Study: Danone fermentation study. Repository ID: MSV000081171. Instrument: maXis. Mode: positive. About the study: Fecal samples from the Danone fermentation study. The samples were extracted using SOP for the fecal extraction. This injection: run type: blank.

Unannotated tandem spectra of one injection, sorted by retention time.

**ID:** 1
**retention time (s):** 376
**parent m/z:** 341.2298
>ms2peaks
105.0333 / 19.76
106.0374 / 6.29
142.9439 / 6.59
163.0779 / 100.00
218.9025 / 5.99
241.1239 / 5.69
261.7793 / 6.88
318.8616 / 4.79
322.8593 / 8.98
336.8471 / 8.98
339.0911 / 14.37
341.2328 / 19.17
END

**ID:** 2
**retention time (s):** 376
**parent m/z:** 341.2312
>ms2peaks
105.0315 / 33.42
128.9972 / 6.90
136.9339 / 6.63
142.9194 / 6.10
142.9469 / 11.94
157.0352 / 8.75
160.9575 / 5.57
161.0123 / 6.63
163.0751 / 100.00
195.0928 / 6.90
215.0200 / 7.69
244.0243 / 5.04
273.8931 / 5.04
296.9108 / 11.14
306.8478 / 6.63
317.8712 / 6.63
318.8838 / 6.10
337.1074 / 5.83
339.0647 / 6.63
339.1074 / 27.86
339.1747 / 6.37
341.2301 / 30.76
END

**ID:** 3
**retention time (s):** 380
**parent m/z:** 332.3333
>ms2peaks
105.0211 / 4.76
105.0321 / 4.98
149.0338 / 8.23
149.0598 / 100.00
149.9326 / 7.14
150.0555 / 4.98
163.0372 / 6.06
164.9362 / 9.09
197.0796 / 6.71
207.1277 / 4.76
218.9229 / 6.49
234.9096 / 3.90
240.2649 / 5.63
254.0243 / 4.11
268.8842 / 4.11
269.1564 / 5.41
270.8882 / 7.79
270.9325 / 8.87
281.8663 / 4.33
284.8578 / 4.98
293.9186 / 6.93
329.9387 / 4.98
END

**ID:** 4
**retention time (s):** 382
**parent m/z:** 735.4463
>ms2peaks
85.0988 / 7.19
87.0445 / 13.49
343.7868 / 5.84
404.8586 / 4.94
436.4319 / 5.39
451.0414 / 4.94
451.2243 / 8.09
469.2898 / 4.94
496.8018 / 5.17
557.9733 / 7.87
582.5215 / 4.94
585.1676 / 4.94
593.7693 / 4.72
629.6824 / 6.74
635.0220 / 4.94
644.4603 / 6.29
644.9028 / 6.07
650.9907 / 5.17
677.2130 / 4.72
689.3970 / 4.72
689.4535 / 14.16
735.4530 / 100.00
END

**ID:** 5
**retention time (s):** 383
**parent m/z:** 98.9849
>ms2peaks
80.9776 / 12.48
98.9845 / 100.00
END

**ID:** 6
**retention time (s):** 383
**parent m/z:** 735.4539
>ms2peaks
87.0266 / 5.58
149.9404 / 7.53
167.0913 / 8.25
169.0200 / 5.10
175.1324 / 9.71
240.9201 / 6.07
272.0343 / 8.98
391.2043 / 5.58
451.0458 / 6.56
544.1440 / 6.31
623.9412 / 5.34
639.2548 / 5.34
689.3121 / 5.34
689.4082 / 8.74
689.4504 / 13.83
690.4575 / 5.83
690.5036 / 8.74
691.4622 / 6.31
731.4864 / 8.98
732.2088 / 6.31
732.5021 / 7.04
735.4535 / 100.00
END

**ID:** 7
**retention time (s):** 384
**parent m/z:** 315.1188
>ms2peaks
98.9848 / 1.87
105.0342 / 11.67
136.9331 / 1.42
149.0264 / 1.42
149.0605 / 100.00
150.0627 / 13.76
154.9456 / 2.17
190.9698 / 1.72
213.1125 / 1.50
252.9145 / 1.64
257.1525 / 2.02
270.9357 / 3.52
283.2772 / 1.35
297.2412 / 1.27
313.0903 / 1.87
313.3713 / 1.79
END

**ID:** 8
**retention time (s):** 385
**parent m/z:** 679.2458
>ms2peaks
262.8785 / 4.70
336.9410 / 8.72
337.1107 / 50.10
338.1066 / 16.77
340.3939 / 4.25
348.8687 / 4.70
365.1358 / 100.00
366.1345 / 21.03
382.9046 / 4.25
405.7009 / 5.15
456.9013 / 3.80
480.9078 / 5.82
483.1679 / 7.16
484.7716 / 4.92
486.3831 / 6.49
498.9158 / 4.03
581.1659 / 5.59
631.4131 / 5.15
632.4086 / 5.15
649.4076 / 5.15
652.9964 / 4.47
677.4097 / 19.91
END

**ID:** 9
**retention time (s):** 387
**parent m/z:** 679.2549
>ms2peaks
180.8996 / 4.78
183.0577 / 8.65
284.8866 / 6.84
292.9120 / 5.24
295.0124 / 5.24
335.1829 / 5.01
337.0536 / 6.60
337.1040 / 62.21
338.1051 / 5.24
350.9920 / 5.01
365.0776 / 7.06
365.1342 / 100.00
366.1381 / 33.50
407.0061 / 5.69
439.3435 / 5.69
452.0733 / 5.69
479.0742 / 7.52
556.7214 / 8.89
579.0088 / 7.29
606.0380 / 5.92
631.3929 / 6.38
677.4097 / 12.52
END

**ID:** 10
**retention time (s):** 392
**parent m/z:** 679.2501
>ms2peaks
165.1620 / 4.16
225.1615 / 3.09
294.9890 / 3.22
309.8587 / 3.49
337.1040 / 43.48
338.1021 / 5.91
339.1136 / 6.17
364.8445 / 2.95
365.0913 / 6.85
365.1376 / 100.00
366.1335 / 18.12
381.0609 / 3.09
382.8764 / 3.49
460.9397 / 4.03
486.1222 / 3.22
489.1517 / 2.95
500.7536 / 3.63
527.0742 / 4.70
570.0099 / 2.82
571.6460 / 3.09
620.8036 / 2.95
677.3957 / 6.45
END

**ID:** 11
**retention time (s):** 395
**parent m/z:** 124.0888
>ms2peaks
79.0569 / 11.15
100.9450 / 6.41
124.0872 / 100.00
END

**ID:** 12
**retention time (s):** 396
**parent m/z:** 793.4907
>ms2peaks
101.0708 / 4.83
164.9286 / 6.44
167.0100 / 5.63
183.0628 / 5.83
210.1321 / 4.83
284.8768 / 9.45
288.8237 / 5.83
319.0740 / 4.83
365.1364 / 7.24
402.8085 / 5.43
546.7163 / 6.04
561.2742 / 7.65
578.7103 / 4.83
599.0463 / 6.04
624.5966 / 6.44
674.1197 / 6.84
747.4861 / 5.63
749.4992 / 5.83
789.5477 / 10.86
790.5385 / 5.03
790.6097 / 7.04
793.4920 / 100.00
END

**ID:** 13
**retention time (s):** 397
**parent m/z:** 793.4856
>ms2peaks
142.9519 / 3.32
312.8560 / 3.47
353.0883 / 4.23
353.7157 / 4.98
372.9950 / 3.47
382.8507 / 3.32
382.9005 / 3.78
411.0799 / 3.63
472.8321 / 3.93
500.4188 / 3.47
619.1309 / 5.14
643.4391 / 4.08
690.4536 / 3.78
702.9105 / 3.47
745.0810 / 3.78
747.4856 / 12.99
748.4138 / 6.80
748.4941 / 4.83
789.5389 / 9.06
790.4364 / 4.53
790.5413 / 8.46
793.4921 / 100.00
END

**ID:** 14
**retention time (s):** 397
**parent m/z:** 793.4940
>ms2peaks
241.1137 / 4.03
262.9010 / 3.71
263.1498 / 4.35
266.2385 / 4.19
266.8856 / 5.65
321.1791 / 3.87
337.1112 / 9.52
338.1219 / 6.61
366.1437 / 4.68
382.8552 / 4.52
479.1429 / 3.87
628.9550 / 3.55
675.0605 / 3.55
690.4614 / 5.32
691.4412 / 3.71
700.8087 / 3.55
747.4824 / 11.77
748.4803 / 5.48
789.5462 / 8.55
790.5378 / 10.00
791.0629 / 5.32
793.4927 / 100.00
END

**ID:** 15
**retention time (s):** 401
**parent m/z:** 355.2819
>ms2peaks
87.0702 / 3.05
120.9603 / 2.66
145.1071 / 3.05
151.1436 / 2.26
159.0102 / 2.66
160.9889 / 3.05
165.9434 / 2.75
171.0873 / 2.16
217.2068 / 2.66
230.1479 / 2.16
240.9919 / 2.26
256.8972 / 2.95
256.9231 / 2.66
289.1587 / 2.66
290.8311 / 2.36
313.2932 / 4.62
331.3056 / 10.22
333.3184 / 2.56
345.8845 / 3.05
353.0945 / 3.44
353.1815 / 3.64
355.2809 / 100.00
END

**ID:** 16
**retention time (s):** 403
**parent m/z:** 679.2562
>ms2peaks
115.1069 / 8.89
164.9244 / 7.06
190.1736 / 4.33
197.0111 / 4.56
233.0884 / 5.69
305.1820 / 5.01
328.8388 / 6.15
337.1050 / 20.28
338.1076 / 23.23
365.1364 / 100.00
366.1408 / 29.61
369.4495 / 4.10
392.9538 / 6.84
464.7704 / 4.56
478.8090 / 5.47
479.0867 / 5.24
516.7324 / 6.84
562.7455 / 6.38
583.3037 / 4.33
598.3538 / 4.56
677.1321 / 7.52
677.2141 / 4.78
END

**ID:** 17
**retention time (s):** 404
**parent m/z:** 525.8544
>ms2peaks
82.0379 / 9.03
85.0992 / 9.03
99.0779 / 7.69
133.0867 / 7.03
135.0812 / 6.35
182.0311 / 11.37
264.9268 / 6.69
270.9306 / 7.03
277.1001 / 10.03
295.1155 / 7.03
296.8789 / 6.69
318.9121 / 10.03
364.8513 / 8.03
365.8785 / 12.71
391.1933 / 10.37
396.6518 / 7.03
426.8788 / 11.71
505.3282 / 9.36
509.4037 / 10.37
522.8425 / 8.36
523.8873 / 7.69
525.8513 / 100.00
END

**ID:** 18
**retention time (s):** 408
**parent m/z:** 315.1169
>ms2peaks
82.9462 / 2.47
104.0748 / 2.14
105.0330 / 16.65
127.1198 / 2.70
149.0312 / 5.62
149.0600 / 100.00
150.0301 / 2.47
150.0666 / 11.93
172.9485 / 2.70
176.0404 / 2.70
203.1265 / 2.36
224.8583 / 2.36
227.1540 / 2.70
250.8855 / 3.26
285.8974 / 3.60
292.8802 / 2.25
293.9416 / 3.04
295.2258 / 2.47
END

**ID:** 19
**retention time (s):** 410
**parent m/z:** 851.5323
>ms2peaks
145.0842 / 3.48
164.9280 / 8.78
212.9139 / 3.33
366.1712 / 3.33
377.2017 / 5.14
382.8671 / 3.18
404.8182 / 3.93
422.7916 / 3.78
486.9407 / 3.18
534.8402 / 3.18
607.9859 / 4.84
621.8651 / 4.84
747.4881 / 4.69
769.2491 / 4.54
805.0070 / 3.78
805.5286 / 18.31
806.5284 / 4.39
807.9944 / 10.44
808.9989 / 6.05
847.5781 / 10.59
848.5684 / 6.66
851.5330 / 100.00
END

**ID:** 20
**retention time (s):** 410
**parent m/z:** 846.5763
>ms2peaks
87.0430 / 100.00
161.0977 / 18.25
320.2263 / 16.06
327.9824 / 19.70
337.1100 / 17.52
396.1389 / 16.06
435.3235 / 25.54
438.8300 / 15.33
447.7672 / 15.33
451.9500 / 17.52
495.2638 / 21.90
508.7818 / 16.06
530.7297 / 16.06
622.7707 / 16.78
716.8351 / 17.52
760.5274 / 18.98
805.5332 / 27.00
806.5422 / 32.84
807.9776 / 21.90
809.0457 / 16.06
841.1134 / 21.90
846.5826 / 94.87
END

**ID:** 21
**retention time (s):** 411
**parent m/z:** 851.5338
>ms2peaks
87.0412 / 4.10
203.1307 / 5.60
204.1413 / 6.70
274.9131 / 3.41
344.2568 / 3.82
344.9820 / 3.41
474.8091 / 3.28
668.7206 / 2.87
691.4208 / 3.28
734.2303 / 3.41
744.7933 / 3.01
805.5107 / 9.84
806.5294 / 9.56
807.5137 / 3.41
807.9883 / 11.07
810.0497 / 3.28
811.1531 / 3.41
847.5467 / 4.24
847.6063 / 5.19
848.8464 / 5.60
849.6876 / 3.01
851.5362 / 100.00
END

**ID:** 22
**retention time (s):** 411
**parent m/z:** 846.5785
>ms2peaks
87.0453 / 100.00
164.0069 / 16.66
164.9313 / 16.08
167.0092 / 16.66
220.8887 / 13.10
248.9191 / 13.10
262.9087 / 13.70
300.8491 / 13.10
355.0177 / 19.64
445.2212 / 11.90
451.0504 / 12.50
456.8108 / 16.08
494.7459 / 11.90
511.3541 / 13.10
543.9398 / 15.48
639.2842 / 13.10
683.2120 / 13.70
774.8923 / 16.66
782.6970 / 13.10
805.5333 / 35.72
808.0074 / 19.64
846.5909 / 73.19
END

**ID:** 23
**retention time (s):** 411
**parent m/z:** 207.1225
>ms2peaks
83.0614 / 15.37
84.0463 / 8.09
105.0353 / 9.44
124.0864 / 6.20
125.0728 / 6.74
129.0725 / 6.20
147.1189 / 5.93
148.0885 / 26.68
149.0905 / 4.31
150.0633 / 10.24
165.1167 / 51.46
166.0978 / 32.35
167.0884 / 4.85
207.1259 / 100.00
END

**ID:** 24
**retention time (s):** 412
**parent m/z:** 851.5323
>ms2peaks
213.0436 / 2.78
260.8288 / 3.56
261.2249 / 2.89
292.1582 / 2.56
322.8448 / 2.67
365.9997 / 2.78
370.8552 / 3.45
492.7392 / 3.67
541.6586 / 2.56
754.0544 / 3.01
759.5110 / 4.46
786.8427 / 2.89
790.9970 / 3.45
805.5212 / 6.79
807.5504 / 3.34
807.9971 / 8.13
808.9968 / 5.57
810.0193 / 5.01
836.3004 / 2.67
847.5934 / 5.46
849.6230 / 2.67
851.5374 / 100.00
END

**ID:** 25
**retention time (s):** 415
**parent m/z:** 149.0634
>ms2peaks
105.0350 / 100.00
END

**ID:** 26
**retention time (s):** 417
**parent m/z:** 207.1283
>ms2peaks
83.0603 / 15.32
124.0843 / 18.53
125.0730 / 22.58
148.0868 / 25.79
149.0926 / 21.77
165.1136 / 100.00
166.1177 / 13.70
END

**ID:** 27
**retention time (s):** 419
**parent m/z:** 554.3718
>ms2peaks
87.0441 / 4.81
117.0864 / 8.41
160.9613 / 4.81
164.9335 / 5.29
186.1281 / 7.69
242.2931 / 5.29
267.1695 / 6.01
292.9063 / 11.06
300.8554 / 5.53
311.2879 / 6.01
332.2150 / 6.73
337.1021 / 26.20
338.1234 / 7.21
356.2343 / 5.77
369.0066 / 7.93
389.2340 / 5.05
487.3451 / 5.29
493.4752 / 5.05
543.8951 / 7.45
551.2610 / 5.77
551.6276 / 12.26
554.3708 / 100.00
END

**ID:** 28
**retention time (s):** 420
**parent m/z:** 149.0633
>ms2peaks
105.0326 / 4.70
149.0598 / 100.00
END

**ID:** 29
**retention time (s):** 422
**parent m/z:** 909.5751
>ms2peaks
87.0464 / 8.87
192.9348 / 4.87
198.0860 / 4.00
225.0142 / 4.87
262.8969 / 4.52
286.9938 / 4.87
341.7898 / 4.87
376.8456 / 3.83
436.8146 / 6.78
450.4149 / 4.70
498.7849 / 5.39
519.8575 / 4.00
597.6633 / 5.57
617.2312 / 8.17
705.3731 / 4.00
705.4703 / 5.39
812.8098 / 4.52
863.5754 / 24.87
872.9637 / 4.35
905.6274 / 9.56
906.6307 / 3.83
909.5735 / 100.00
END

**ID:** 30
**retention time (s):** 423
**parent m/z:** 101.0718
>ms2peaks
89.0980 / 15.58
101.0715 / 100.00
END

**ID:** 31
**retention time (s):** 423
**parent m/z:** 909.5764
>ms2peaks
87.0463 / 3.12
121.0276 / 3.01
164.9324 / 4.91
183.0677 / 2.46
284.8867 / 3.01
313.2076 / 3.35
337.1069 / 4.13
396.0683 / 2.46
398.8412 / 2.90
407.9581 / 3.46
426.8159 / 2.79
510.3972 / 2.68
566.7322 / 2.46
628.6710 / 2.79
640.2064 / 2.57
805.4776 / 2.57
806.5104 / 2.90
863.5536 / 6.25
864.5615 / 3.46
905.6324 / 6.36
906.6193 / 6.03
909.5743 / 100.00
END

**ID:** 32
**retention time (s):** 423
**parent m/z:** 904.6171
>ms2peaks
87.0294 / 43.48
87.0439 / 79.72
125.0181 / 26.10
313.1964 / 34.79
313.2681 / 42.03
322.8637 / 29.00
337.1072 / 26.10
360.3423 / 42.03
413.7761 / 27.55
468.7838 / 42.03
475.7329 / 30.45
484.9656 / 31.90
494.7598 / 26.10
586.1702 / 30.45
712.9116 / 34.79
839.4261 / 37.69
842.0450 / 44.93
855.7465 / 31.90
863.5931 / 100.00
864.4996 / 37.69
864.5594 / 71.03
901.0763 / 31.90
END

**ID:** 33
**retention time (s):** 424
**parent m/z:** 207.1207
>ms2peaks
83.0656 / 10.17
124.0822 / 14.18
125.0761 / 6.15
148.0893 / 25.76
149.0695 / 6.62
149.0895 / 6.62
155.9762 / 4.97
165.1121 / 40.67
166.0972 / 27.42
200.9861 / 10.64
207.1245 / 100.00
END

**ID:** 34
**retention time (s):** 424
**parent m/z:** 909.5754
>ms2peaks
89.0464 / 2.74
121.0284 / 3.09
159.9813 / 4.17
164.9228 / 3.57
244.8948 / 2.62
378.2563 / 2.86
386.8549 / 3.33
559.0290 / 2.86
596.7200 / 2.74
642.2558 / 2.86
715.0165 / 3.33
749.4841 / 2.50
805.5217 / 4.40
807.5352 / 2.50
808.0460 / 4.52
831.3383 / 2.50
861.5937 / 4.05
863.5189 / 4.88
905.6309 / 9.64
906.6356 / 6.90
907.6922 / 3.93
909.5751 / 100.00
END

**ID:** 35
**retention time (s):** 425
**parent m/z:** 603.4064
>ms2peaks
143.0013 / 5.84
166.8497 / 8.59
184.2052 / 11.00
222.1985 / 5.84
284.8832 / 5.50
285.8879 / 5.50
299.2451 / 9.62
301.1407 / 8.25
337.0956 / 5.50
382.8640 / 5.50
404.8510 / 6.53
464.7832 / 8.59
502.8166 / 7.90
537.7640 / 9.28
577.2587 / 6.53
601.3081 / 10.65
603.4072 / 100.00
END

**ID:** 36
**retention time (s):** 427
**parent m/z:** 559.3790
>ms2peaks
185.0454 / 3.94
201.1205 / 5.66
254.8686 / 4.43
262.9067 / 4.43
337.1070 / 3.94
338.0855 / 3.94
338.1154 / 14.53
386.6594 / 5.66
438.1521 / 6.16
515.3354 / 3.94
545.3036 / 6.65
557.3164 / 7.39
559.3802 / 100.00
END

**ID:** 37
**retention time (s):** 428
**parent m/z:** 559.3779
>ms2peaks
89.0605 / 7.14
91.9805 / 5.49
159.0788 / 4.94
164.9374 / 9.61
182.9950 / 7.97
223.0649 / 6.04
231.9513 / 6.32
233.1747 / 6.87
242.2758 / 9.06
262.9131 / 5.49
397.9224 / 9.06
457.8769 / 4.67
458.8519 / 7.97
460.8416 / 4.67
506.5424 / 9.06
511.3369 / 7.69
523.0089 / 7.69
527.0576 / 10.44
542.9131 / 6.32
556.4745 / 6.59
556.8453 / 6.32
559.3824 / 100.00
END

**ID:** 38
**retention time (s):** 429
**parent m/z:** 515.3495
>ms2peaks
81.0705 / 3.44
189.0149 / 5.56
269.0736 / 3.27
274.9077 / 2.62
306.0289 / 6.05
322.8364 / 4.25
337.1027 / 10.15
363.1768 / 3.11
382.7759 / 3.44
398.2074 / 3.44
469.8204 / 5.24
475.3084 / 3.27
513.3637 / 5.89
515.3530 / 100.00
END

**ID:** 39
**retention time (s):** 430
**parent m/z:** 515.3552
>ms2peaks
128.9503 / 4.41
197.1042 / 4.90
207.0899 / 6.13
256.2629 / 6.86
264.8900 / 5.39
307.1125 / 5.88
311.2536 / 4.41
337.1011 / 5.64
365.1340 / 4.66
376.1696 / 4.41
378.8906 / 11.52
383.2231 / 11.77
426.2391 / 6.13
476.2982 / 7.60
499.5120 / 5.15
512.3828 / 3.92
515.3557 / 100.00
END

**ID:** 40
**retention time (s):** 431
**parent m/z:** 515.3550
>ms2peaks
142.0323 / 8.75
164.9225 / 4.25
185.2130 / 8.00
260.8595 / 4.00
322.8738 / 8.00
337.1026 / 4.00
337.8399 / 5.50
362.8310 / 6.75
363.1579 / 12.25
365.1870 / 5.25
366.2184 / 6.50
376.8390 / 7.25
393.2057 / 5.00
402.8016 / 5.25
431.2704 / 6.25
478.9799 / 7.75
512.1440 / 4.50
512.4145 / 4.50
513.2624 / 5.50
515.3507 / 100.00
END

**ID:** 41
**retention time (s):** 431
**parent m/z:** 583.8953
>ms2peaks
87.0449 / 13.81
89.0596 / 10.05
99.0382 / 9.21
133.0862 / 15.49
164.9351 / 12.14
186.1282 / 14.65
215.1422 / 10.88
283.2666 / 8.79
292.9010 / 9.63
331.2085 / 10.46
349.2171 / 8.79
365.1365 / 23.85
366.1277 / 10.05
380.8240 / 9.21
401.2534 / 8.79
492.7026 / 17.15
540.0493 / 9.63
563.0209 / 10.88
572.6978 / 9.63
580.9184 / 8.37
581.2931 / 17.15
583.8900 / 100.00
END

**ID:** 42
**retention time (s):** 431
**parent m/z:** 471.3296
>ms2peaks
87.0422 / 5.69
193.9961 / 10.03
197.0796 / 5.69
233.0377 / 5.96
251.0436 / 20.86
257.2056 / 5.15
289.0446 / 4.61
307.1017 / 7.86
311.3005 / 4.34
365.0293 / 5.15
386.8264 / 6.23
394.8432 / 4.61
419.1696 / 5.69
419.2358 / 14.64
467.8117 / 6.51
468.5389 / 4.34
471.3291 / 100.00
END

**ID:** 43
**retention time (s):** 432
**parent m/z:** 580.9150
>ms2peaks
117.0969 / 51.61
142.9475 / 38.72
156.0728 / 32.25
161.1126 / 41.94
164.9273 / 32.25
175.0456 / 33.86
175.1333 / 37.08
186.1270 / 48.39
217.1495 / 32.25
242.2825 / 37.08
284.8858 / 32.25
302.2070 / 100.00
319.0543 / 46.78
337.1066 / 53.22
337.2389 / 35.47
345.7981 / 46.78
382.8680 / 58.06
397.7717 / 48.39
485.1345 / 41.94
537.3054 / 37.08
548.5080 / 41.94
579.2394 / 37.08
END

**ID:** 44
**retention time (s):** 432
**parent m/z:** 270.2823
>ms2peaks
123.1168 / 8.28
124.9261 / 11.38
125.0987 / 8.62
202.0789 / 12.76
229.1420 / 6.55
251.1678 / 7.93
251.2413 / 5.52
270.2786 / 100.00
END

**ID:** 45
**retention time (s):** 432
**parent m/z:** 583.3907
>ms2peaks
117.0908 / 6.69
118.0957 / 3.85
133.0844 / 4.01
142.9468 / 4.85
175.1346 / 5.02
176.1385 / 5.35
192.9281 / 5.85
197.1152 / 4.68
215.1442 / 12.21
216.1577 / 5.02
224.8879 / 3.68
233.1633 / 5.02
242.2783 / 4.51
360.2502 / 4.51
365.1398 / 4.35
390.8028 / 4.51
486.9825 / 5.18
520.8637 / 4.68
524.7507 / 3.68
536.9337 / 3.68
580.9143 / 4.01
583.3945 / 100.00
END

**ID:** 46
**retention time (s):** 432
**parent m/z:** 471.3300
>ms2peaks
87.0432 / 5.60
120.9641 / 3.94
202.0708 / 4.15
223.1512 / 4.36
244.8595 / 3.32
251.0449 / 19.30
272.9505 / 3.74
290.9759 / 4.77
297.2370 / 4.98
307.1220 / 5.19
326.8485 / 4.77
347.2460 / 5.40
350.1656 / 5.19
363.1746 / 8.72
419.2411 / 3.74
460.2855 / 5.60
468.4978 / 3.94
468.5338 / 4.57
469.3236 / 6.85
471.3282 / 100.00
END

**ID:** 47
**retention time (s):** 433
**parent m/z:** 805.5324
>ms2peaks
142.9464 / 8.50
163.0675 / 6.16
247.9311 / 6.45
282.2831 / 7.33
300.8589 / 6.16
335.2373 / 7.04
338.1098 / 9.39
340.9968 / 7.04
344.0486 / 9.68
350.8275 / 9.97
394.8106 / 8.80
420.9278 / 6.16
468.2002 / 7.92
509.7673 / 6.74
513.1611 / 6.16
606.0112 / 6.74
659.4384 / 6.45
683.0826 / 7.04
714.9131 / 6.45
760.5189 / 9.09
801.5657 / 7.33
805.5245 / 100.00
END

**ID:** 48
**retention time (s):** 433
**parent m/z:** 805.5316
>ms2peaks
121.0280 / 8.41
128.9559 / 6.60
139.1107 / 7.81
180.1102 / 5.40
233.1750 / 6.60
235.0645 / 5.71
293.1581 / 5.40
334.0878 / 9.31
338.1172 / 6.01
460.0870 / 6.30
470.7911 / 7.81
486.2678 / 6.60
554.0462 / 8.41
603.4099 / 6.60
616.9635 / 6.01
621.1333 / 6.01
694.0630 / 11.71
724.4015 / 10.81
759.5346 / 10.21
769.4739 / 6.60
802.5614 / 7.81
805.5286 / 100.00
END

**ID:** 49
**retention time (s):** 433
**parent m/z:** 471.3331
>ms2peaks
149.0435 / 7.96
175.1340 / 10.19
185.1850 / 5.41
208.9701 / 9.55
251.0476 / 6.37
278.8658 / 5.10
292.8771 / 8.28
312.8162 / 8.60
337.1096 / 5.41
350.4115 / 9.55
351.1432 / 5.73
363.1758 / 9.88
415.8265 / 5.73
438.7791 / 5.73
448.3525 / 7.01
452.1224 / 5.41
454.0898 / 8.92
468.2057 / 9.23
469.3100 / 7.01
469.3454 / 5.41
471.3292 / 100.00
END

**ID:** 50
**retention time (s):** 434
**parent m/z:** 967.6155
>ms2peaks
87.0429 / 11.11
121.1005 / 6.15
145.0853 / 7.80
164.9376 / 5.67
319.2183 / 5.20
360.8874 / 6.15
433.0679 / 4.73
438.9829 / 4.73
448.6695 / 5.44
455.7996 / 4.49
516.9423 / 6.15
524.7981 / 4.97
560.6898 / 4.49
564.3800 / 4.73
763.4786 / 5.44
869.9490 / 5.91
921.6222 / 13.24
924.0473 / 4.97
963.1677 / 4.73
963.6108 / 5.20
963.6665 / 5.91
967.6211 / 100.00
END

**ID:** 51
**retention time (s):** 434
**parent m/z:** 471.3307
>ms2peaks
142.9508 / 8.26
149.0407 / 7.12
154.9423 / 5.41
164.1158 / 5.13
164.9127 / 5.98
261.2213 / 4.84
269.0587 / 6.27
283.2649 / 5.98
307.1078 / 6.84
311.3039 / 5.13
312.9616 / 6.56
334.9681 / 7.12
337.1105 / 6.84
338.8047 / 5.70
349.0799 / 5.13
371.1576 / 9.97
375.0664 / 7.41
406.2092 / 7.12
406.8050 / 5.41
426.3271 / 11.40
447.8625 / 4.84
471.3312 / 100.00
END

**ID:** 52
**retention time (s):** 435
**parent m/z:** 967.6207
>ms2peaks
115.0771 / 2.74
171.1029 / 4.52
180.0664 / 3.57
291.2222 / 5.00
325.8799 / 2.62
404.8439 / 2.86
460.7614 / 3.21
486.9084 / 2.62
534.8566 / 3.09
573.7123 / 3.81
670.9336 / 3.81
701.8954 / 3.69
751.6603 / 2.62
774.3513 / 2.98
791.8408 / 3.57
895.0340 / 2.62
902.8890 / 2.74
921.6047 / 10.71
922.6408 / 7.14
963.6573 / 8.22
964.6635 / 3.57
967.6213 / 100.00
END

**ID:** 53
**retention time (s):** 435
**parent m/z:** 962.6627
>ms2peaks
87.0449 / 23.25
145.0806 / 9.77
164.9348 / 12.56
262.9187 / 8.37
294.0886 / 8.37
342.8456 / 8.37
444.7479 / 8.37
493.3217 / 14.42
528.7132 / 14.42
645.1056 / 8.37
701.7427 / 10.24
748.4870 / 14.42
768.2183 / 8.84
863.5121 / 8.37
866.2693 / 8.37
921.6058 / 36.28
922.0102 / 10.24
929.3096 / 15.34
932.2111 / 8.84
941.3885 / 8.37
960.6949 / 9.77
962.6700 / 100.00
END

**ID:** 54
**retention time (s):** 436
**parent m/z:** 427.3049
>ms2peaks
89.0567 / 7.25
142.9458 / 5.25
154.0845 / 5.00
220.9388 / 5.00
244.8721 / 6.75
270.9276 / 5.25
281.2522 / 5.00
345.1718 / 5.00
382.2972 / 4.25
386.1088 / 4.50
386.7497 / 4.50
412.2755 / 4.50
425.2151 / 4.75
425.2920 / 23.00
427.3010 / 100.00
END

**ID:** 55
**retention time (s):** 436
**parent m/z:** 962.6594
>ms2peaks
87.0437 / 90.58
112.0187 / 26.42
145.0879 / 28.30
164.9312 / 19.81
166.0451 / 30.20
186.9133 / 24.52
203.1366 / 42.46
233.1703 / 23.58
262.9069 / 26.42
282.8990 / 26.42
288.8986 / 19.81
300.2911 / 32.08
313.2951 / 37.74
337.1064 / 33.01
424.8245 / 21.70
435.7779 / 26.42
486.7629 / 19.81
820.0266 / 19.81
901.0358 / 20.75
921.6114 / 76.42
922.6266 / 43.41
962.6652 / 100.00
END

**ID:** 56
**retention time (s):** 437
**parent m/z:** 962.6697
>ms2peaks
87.0452 / 100.00
164.9314 / 25.20
260.9259 / 14.64
266.8828 / 16.26
306.8622 / 15.45
337.1012 / 45.54
337.2264 / 19.51
366.1372 / 16.26
382.8724 / 15.45
429.0724 / 16.26
446.7608 / 15.45
515.3341 / 13.82
520.7980 / 20.32
609.0689 / 23.58
611.0267 / 15.45
631.2672 / 17.08
645.7405 / 14.64
647.1148 / 17.08
864.9125 / 15.45
921.6147 / 47.97
921.6754 / 24.40
923.6367 / 25.20
END

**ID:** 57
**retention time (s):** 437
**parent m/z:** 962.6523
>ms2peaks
149.0218 / 12.95
190.1879 / 13.99
257.0545 / 17.61
267.7463 / 12.43
270.9639 / 13.48
293.9301 / 11.40
341.1737 / 11.91
377.2377 / 14.50
396.9205 / 10.36
398.8195 / 11.40
519.7323 / 9.84
570.8976 / 9.84
647.0162 / 9.84
673.0676 / 11.40
708.4620 / 11.91
710.9655 / 11.40
860.4177 / 14.50
899.0225 / 11.40
910.5554 / 11.40
945.6392 / 10.36
960.6645 / 13.48
962.6626 / 100.00
END

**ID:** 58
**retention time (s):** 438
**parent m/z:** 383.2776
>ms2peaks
101.0702 / 5.24
139.0472 / 4.37
164.9298 / 19.21
232.1404 / 6.99
263.2362 / 4.58
276.9257 / 5.90
285.1687 / 4.15
302.8726 / 3.49
338.3385 / 4.15
341.2089 / 5.46
381.3192 / 4.37
383.2761 / 100.00
END

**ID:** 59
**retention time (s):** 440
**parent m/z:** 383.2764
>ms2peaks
117.0930 / 5.63
159.1148 / 6.90
164.9301 / 6.40
196.8671 / 4.86
227.0929 / 4.09
284.8315 / 5.88
284.8662 / 6.90
284.8912 / 9.46
327.0707 / 5.63
366.2585 / 6.14
381.1285 / 6.40
381.2278 / 4.61
383.2781 / 100.00
END

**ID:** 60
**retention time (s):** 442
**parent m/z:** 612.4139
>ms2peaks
81.0323 / 14.03
99.0777 / 9.85
117.0922 / 8.95
123.9419 / 7.46
158.1166 / 6.87
187.1236 / 9.55
215.1397 / 7.76
285.0114 / 5.97
297.1679 / 9.85
337.1095 / 16.42
344.2554 / 7.46
368.8442 / 7.76
413.0368 / 7.17
415.0272 / 8.06
448.9803 / 8.36
515.9412 / 6.57
548.3701 / 10.45
601.4248 / 14.93
609.3294 / 8.36
609.4016 / 7.17
610.5896 / 10.45
612.4136 / 100.00
END
